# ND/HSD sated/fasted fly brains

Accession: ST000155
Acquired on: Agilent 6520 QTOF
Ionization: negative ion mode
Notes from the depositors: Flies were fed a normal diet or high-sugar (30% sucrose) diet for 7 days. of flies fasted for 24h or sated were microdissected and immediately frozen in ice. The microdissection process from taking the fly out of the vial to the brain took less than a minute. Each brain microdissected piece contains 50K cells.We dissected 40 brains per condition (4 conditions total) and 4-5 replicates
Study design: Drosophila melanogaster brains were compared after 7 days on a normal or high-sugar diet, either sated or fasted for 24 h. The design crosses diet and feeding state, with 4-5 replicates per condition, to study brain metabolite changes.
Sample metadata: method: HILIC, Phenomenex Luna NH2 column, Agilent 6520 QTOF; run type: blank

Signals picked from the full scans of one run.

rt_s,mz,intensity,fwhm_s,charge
201,272.879,5.3e2,30,-
202,234.922,8.3e2,39,-
202,330.913,8.2e2,25,-
202,212.075,7.0e2,16,-
202,263.041,5.6e2,8,-
202,380.974,5.5e2,8,-
202,196.904,5.1e2,9,-
203,257.924,8.6e2,16,-
203,150.939,6.6e2,17,-
204,132.936,1.2e3,55,-
204,969.000,8.8e2,132,-
204,274.880,7.0e2,32,-
204,310.905,6.8e2,6,-
205,318.887,5.3e2,29,-
206,794.003,5.8e2,16,-
206,354.852,5.2e2,20,-
207,396.862,1.0e3,28,-
208,261.062,7.4e2,9,-
208,358.877,7.3e2,120,-
209,994.029,5.1e2,71,-
211,177.039,1.0e3,32,-
211,881.030,7.5e2,26,-
211,1003.912,5.2e2,5,-
212,288.911,9.3e2,24,-
212,209.068,7.6e2,53,-
212,260.918,5.6e2,19,-
213,253.019,9.5e2,29,-
213,440.869,6.2e2,9,-
213,356.993,5.1e2,30,-
214,807.987,7.5e2,13,-
214,310.901,6.3e2,18,-
215,129.091,6.3e2,34,-
215,205.162,5.5e2,11,-
216,312.906,1.1e3,76,-
216,234.922,6.3e2,12,-
216,152.932,5.5e2,10,-
217,285.047,1.2e3,48,-
217,176.982,1.1e3,51,-
217,257.923,8.7e2,15,-
217,194.903,7.2e2,10,-
218,186.973,1.1e3,89,-
218,193.055,1.0e3,12,-
218,138.018,6.0e2,6,-
218,855.975,5.3e2,9,-
219,254.905,9.1e2,25,-
220,380.902,5.7e2,16,-
220,256.235,5.6e2,44,-
220,908.054,5.2e2,29,-
221,134.972,7.6e2,71,-
221,214.913,5.7e2,29,-
221,417.073,5.6e2,11,-
222,272.881,5.9e2,11,-
223,176.927,7.0e2,11,-
223,794.011,5.3e2,17,-
224,114.926,7.0e2,35,-
224,227.202,5.9e2,11,-
227,330.915,1.1e3,20,-
227,338.895,7.9e2,89,-
229,120.038,9.7e2,29,-
229,314.911,5.2e2,12,-
229,388.815,5.2e2,22,-
230,321.211,6.0e2,6,-
230,241.217,5.8e2,43,-
230,174.057,5.5e2,20,-
231,673.168,6.8e2,16,-
231,358.882,6.3e2,16,-
232,396.860,8.5e2,30,-
232,234.921,7.5e2,17,-
232,176.929,6.4e2,19,-
232,605.996,5.7e2,57,-
232,152.937,5.3e2,14,-
232,274.878,5.3e2,6,-
232,881.024,5.2e2,21,-
233,670.281,1.2e3,24,1
233,352.856,7.5e2,104,-
233,94.980,6.7e2,34,-
233,314.900,6.7e2,12,-
233,254.956,5.7e2,33,-
234,199.168,7.8e2,16,-
234,321.208,7.5e2,7,-
236,177.040,9.9e2,47,-
240,288.912,6.9e2,10,-
240,307.192,5.8e2,17,-
241,234.919,5.4e2,13,-
242,335.902,7.6e2,14,-
243,807.990,6.7e2,51,-
244,233.921,6.5e2,9,-
244,253.021,6.0e2,10,-
246,156.947,1.1e3,13,-
246,259.918,5.6e2,16,-
248,249.031,9.6e2,9,-
249,309.175,6.0e2,5,-
249,330.916,5.6e2,4,-
250,121.029,6.8e2,19,-
250,227.200,5.9e2,10,-
251,380.903,7.1e2,7,-
252,205.160,5.9e2,57,-
253,335.902,7.9e2,10,-
253,356.851,5.5e2,14,-
254,270.880,1.1e3,24,-
254,186.974,7.4e2,18,-
254,288.906,6.6e2,18,-
256,234.921,7.4e2,17,-
256,513.163,6.0e2,10,-
256,349.206,5.4e2,7,-
259,881.021,6.3e2,27,-
260,261.057,9.7e2,96,-
260,254.904,6.8e2,37,-
263,1031.990,7.0e2,8,-
265,176.926,6.4e2,18,-
266,249.028,1.1e3,9,-
266,209.067,7.8e2,10,-
266,212.075,5.2e2,9,-
268,254.959,6.4e2,19,-
268,183.013,5.8e2,11,-
269,338.899,8.8e2,9,-
269,396.861,8.7e2,42,-
269,257.923,7.5e2,9,-
269,183.010,6.1e2,18,-
269,199.169,6.1e2,33,-
270,192.903,1.0e3,64,-
270,138.019,7.1e2,7,-
270,227.202,5.9e2,28,-
271,94.981,5.5e2,24,-
272,155.944,1.1e3,15,-
272,253.020,7.7e2,54,-
272,259.921,6.2e2,24,-
273,156.945,8.7e2,13,-
273,486.132,6.0e2,12,-
274,271.086,5.5e2,34,-
275,186.971,7.5e2,52,-
276,314.903,6.1e2,11,-
276,174.057,6.1e2,10,-
277,337.897,1.2e3,140,-
278,908.050,5.1e2,15,-
279,337.900,1.1e3,6,-
280,192.904,7.8e2,5,-
280,234.920,6.5e2,30,-
280,176.929,6.3e2,59,-
280,417.070,5.5e2,9,-
281,138.940,5.4e2,22,-
281,212.913,5.3e2,19,-
281,272.879,5.1e2,28,-
282,156.947,1.0e3,12,-
282,152.035,5.3e2,8,-
282,112.985,5.3e2,53,-
283,177.042,7.9e2,10,-
283,284.269,5.9e2,5,-
284,143.107,1.2e3,39,-
284,417.075,9.4e2,7,-
284,310.900,7.5e2,64,-
284,256.235,6.5e2,12,-
284,214.910,5.7e2,15,-
285,337.311,9.8e2,21,-
285,233.925,7.9e2,10,-
287,471.118,8.6e2,18,-
287,358.876,6.5e2,30,-
288,280.984,5.5e2,12,-
288,241.214,5.3e2,9,-
289,138.941,6.3e2,12,-
289,311.295,5.2e2,8,-
291,186.975,8.1e2,14,-
291,352.861,5.3e2,9,-
292,794.013,5.5e2,14,-
293,209.067,7.8e2,24,-
294,177.039,8.6e2,18,-
295,312.909,1.0e3,5,-
295,386.818,5.1e2,9,-
297,156.945,1.2e3,11,-
297,288.910,9.2e2,61,-
297,335.901,9.1e2,62,-
297,396.864,8.8e2,52,-
297,968.996,8.8e2,28,-
297,227.200,7.0e2,21,-
298,233.925,9.2e2,14,-
298,256.237,5.6e2,10,-
299,177.042,8.5e2,14,-
299,297.279,5.7e2,10,-
299,195.033,5.4e2,9,-
300,234.924,7.8e2,6,-
301,205.157,6.4e2,7,-
303,285.046,1.1e3,65,-
303,135.970,5.4e2,23,-
304,352.855,5.9e2,9,-
304,881.023,5.6e2,24,-
305,186.974,7.5e2,13,-
306,209.070,7.1e2,34,-
306,417.073,6.4e2,7,-
308,114.925,6.4e2,56,-
308,212.074,5.5e2,31,-
309,330.916,6.8e2,17,-
312,234.923,6.5e2,10,-
312,254.958,5.3e2,17,-
314,177.039,1.1e3,15,-
314,281.248,7.9e2,55,-
314,199.170,7.5e2,28,-
314,332.907,5.4e2,30,-
316,285.046,1.0e3,32,-
316,1031.988,6.8e2,20,-
317,269.248,9.6e2,18,-
317,152.035,6.4e2,15,-
317,338.899,6.0e2,6,-
317,637.075,5.1e2,17,-
320,143.105,1.1e3,8,-
320,807.991,7.9e2,142,-
320,129.091,6.2e2,9,-
321,337.893,7.5e2,7,-
321,212.073,6.1e2,14,-
321,205.158,6.0e2,25,-
322,233.922,7.4e2,17,-
323,254.961,5.9e2,7,-
324,312.906,1.1e3,50,-
324,261.056,7.8e2,21,-
329,310.900,7.7e2,15,-
329,351.222,6.2e2,24,-
330,177.042,9.9e2,9,-
332,253.020,7.8e2,94,-
332,257.925,7.7e2,74,-
333,234.921,8.3e2,39,-
333,254.904,8.2e2,73,-
334,338.896,7.7e2,58,-
334,969.004,6.2e2,25,-
334,205.161,6.1e2,9,-
334,706.996,5.3e2,30,-
336,168.963,5.6e2,8,-
336,259.920,5.4e2,49,-
337,249.031,1.2e3,20,-
337,233.924,9.2e2,13,-
337,352.853,9.0e2,15,-
337,330.916,8.4e2,18,-
337,325.018,7.3e2,16,-
337,284.266,6.6e2,9,-
338,186.972,8.3e2,50,-
338,417.069,7.1e2,11,-
339,312.909,8.4e2,16,-
340,261.057,8.1e2,43,-
340,121.030,5.9e2,24,-
340,293.176,5.1e2,14,-
341,176.982,1.0e3,96,-
342,358.877,6.9e2,50,-
342,176.930,6.6e2,10,-
343,120.039,1.0e3,42,-
343,214.912,9.4e2,11,-
344,129.090,6.9e2,11,-
344,134.972,6.3e2,47,-
345,352.858,8.2e2,16,-
346,335.896,8.7e2,15,-
346,235.180,7.0e2,31,-
346,332.911,5.6e2,10,-
347,156.949,1.1e3,31,-
347,212.913,7.2e2,43,-
347,121.031,7.0e2,19,-
347,198.954,5.1e2,8,-
348,330.913,8.0e2,19,-
348,257.922,7.4e2,11,-
348,212.073,6.4e2,18,-
349,727.993,5.9e2,34,-
350,177.042,1.1e3,13,-
352,297.242,6.2e2,11,-
353,288.908,8.9e2,66,-
353,727.989,5.5e2,16,-
354,310.901,8.2e2,38,-
354,271.083,5.5e2,25,-
354,318.889,5.2e2,22,-
355,605.997,6.9e2,76,-
356,205.159,7.5e2,8,-
356,706.996,7.5e2,18,-
357,311.908,5.4e2,13,-
359,176.928,8.6e2,22,-
359,314.907,6.0e2,10,-
359,138.938,5.8e2,5,-
359,114.925,5.3e2,10,-
360,94.980,7.8e2,20,-
360,254.959,5.5e2,41,-
361,152.034,5.3e2,9,-
362,256.235,7.5e2,26,-
362,199.172,7.2e2,45,-
362,177.038,6.7e2,6,-
363,171.138,1.1e3,109,-
363,969.007,8.9e2,25,-
364,259.917,8.8e2,13,-
364,230.985,5.2e2,12,-
365,235.181,7.5e2,33,-
365,352.859,6.2e2,28,-
365,212.074,6.1e2,52,-
366,129.092,6.0e2,32,-
366,1036.048,5.1e2,16,-
367,120.036,6.1e2,7,-
367,358.874,5.7e2,16,-
368,192.903,1.1e3,86,-
369,156.946,9.8e2,6,-
372,1062.020,6.4e2,22,-
372,984.993,5.3e2,11,-
373,312.906,1.0e3,53,-
374,176.931,7.2e2,10,-
374,214.913,6.2e2,24,-
375,120.039,9.9e2,41,-
375,234.922,7.8e2,39,-
375,257.924,7.5e2,22,-
375,230.916,5.4e2,8,-
376,969.000,8.2e2,27,-
376,417.071,5.9e2,31,-
377,335.901,1.1e3,88,-
377,417.079,7.9e2,9,-
378,134.972,6.9e2,84,-
380,358.879,8.2e2,16,-
380,354.858,5.2e2,7,-
382,330.915,8.3e2,25,-
383,112.984,7.9e2,21,-
383,259.920,7.1e2,9,-
384,233.923,8.7e2,30,-
384,396.861,7.2e2,9,-
386,621.098,8.8e2,40,-
386,209.068,7.8e2,36,-
386,310.898,7.3e2,24,-
386,380.895,5.1e2,8,-
387,256.236,6.5e2,48,-
388,194.901,6.6e2,17,-
389,176.986,9.7e2,10,-
389,138.940,6.3e2,27,-
390,186.971,7.3e2,17,-
391,1031.980,8.3e2,57,-
391,195.033,5.8e2,10,-
392,199.168,1.0e3,9,-
392,233.921,7.2e2,10,-
392,706.993,6.5e2,87,-
394,288.909,9.8e2,43,-
394,135.970,6.3e2,12,-
394,1010.030,5.1e2,21,-
395,121.030,6.1e2,26,-
396,129.091,6.3e2,37,-
398,156.945,1.1e3,5,-
398,352.853,8.1e2,5,-
400,354.852,6.4e2,22,-
400,727.993,6.3e2,56,-
400,994.031,5.8e2,68,-
402,233.047,1.1e3,11,-
403,177.041,1.1e3,18,-
404,254.961,5.2e2,15,-
406,233.043,1.0e3,9,-
406,241.218,6.5e2,10,-
406,794.006,6.3e2,29,-
407,156.951,9.3e2,8,-
407,968.999,8.6e2,49,-
407,176.927,7.0e2,24,-
407,380.896,5.8e2,6,-
408,249.031,1.1e3,11,-
408,121.028,5.8e2,11,-
409,396.865,6.7e2,18,-
410,881.021,5.1e2,38,-
411,176.981,9.5e2,47,-
412,335.901,9.3e2,20,-
412,234.920,6.6e2,10,-
412,388.813,5.8e2,6,-
413,186.975,1.1e3,12,-
414,233.924,8.4e2,29,-
414,261.058,8.4e2,77,-
414,288.906,6.9e2,11,-
415,396.860,6.8e2,9,-
415,209.069,6.3e2,17,-
418,177.038,7.6e2,12,-
418,176.930,6.3e2,18,-
419,156.947,1.1e3,32,-
419,254.958,7.6e2,13,-
419,253.020,7.4e2,23,-
419,205.159,6.2e2,40,-
419,152.034,5.5e2,56,-
420,94.981,6.7e2,57,-
422,112.985,7.2e2,39,-
422,281.247,5.2e2,27,-
423,176.926,7.3e2,23,-
423,235.181,7.2e2,34,-
423,114.926,7.0e2,11,-
424,330.914,6.9e2,17,-
424,338.897,5.9e2,32,-
425,396.857,6.6e2,8,-
426,1042.042,9.3e2,170,-
426,807.991,7.7e2,11,-
428,388.812,5.6e2,18,-
430,257.924,7.9e2,26,-
430,335.905,6.5e2,11,-
431,233.925,9.3e2,22,-
431,263.043,5.7e2,7,-
433,727.993,5.1e2,11,-
434,135.970,5.9e2,19,-
435,312.909,7.3e2,26,-
436,176.929,6.2e2,18,-
436,994.030,5.6e2,23,-
436,1042.031,5.3e2,7,-
437,1016.990,5.7e2,123,-
440,209.066,7.5e2,39,-
440,310.900,7.4e2,70,-
442,227.202,7.6e2,54,-
444,132.936,1.0e3,56,-
446,380.897,5.6e2,8,-
447,225.079,6.0e2,20,-
447,272.882,5.4e2,6,-
447,354.849,5.3e2,5,-
449,129.091,5.2e2,24,-
450,120.038,1.0e3,48,-
